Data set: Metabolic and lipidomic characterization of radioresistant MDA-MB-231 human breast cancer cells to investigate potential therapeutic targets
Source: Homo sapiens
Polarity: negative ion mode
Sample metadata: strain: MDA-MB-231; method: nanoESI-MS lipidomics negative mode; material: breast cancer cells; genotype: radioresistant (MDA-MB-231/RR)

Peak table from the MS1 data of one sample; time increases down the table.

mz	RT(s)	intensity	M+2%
484.3	106	3.6e3	-
598.6	106	3.2e3	-
783.2	106	4.5e3	-
1082.8	106	3.3e3	-
846.5	106	3.1e3	-
746.6	106	2.9e3	-
536.2	107	7.1e3	-
612.3	107	7.0e3	-
718.6	107	6.3e3	-
598.2	107	4.3e3	-
626.2	107	4.2e3	-
1063.2	107	4.1e3	-
557.5	107	3.2e3	-
1053.3	107	3.2e3	-
747.5	107	7.1e3	-
818.4	107	6.4e3	-
748.6	107	6.0e3	-
567.7	107	5.3e3	-
404.2	107	4.5e3	-
766.5	107	4.4e3	-
1053.7	107	3.9e3	-
601.1	107	3.5e3	-
815.5	107	3.1e3	-
859.5	107	2.9e3	-
1081.5	107	2.9e3	-
535.5	107	6.9e3	-
887.6	107	6.6e3	-
747.8	107	5.3e3	-
1036.9	107	4.0e3	-
581.7	107	3.9e3	-
551.0	107	3.8e3	-
1042.1	107	3.1e3	-
782.2	107	3.0e3	-
771.8	107	3.0e3	-
1070.4	107	3.0e3	-
613.2	107	6.1e3	-
774.5	107	3.7e3	-
1061.6	107	3.3e3	-
778.3	107	2.9e3	-
886.6	107	6.9e3	-
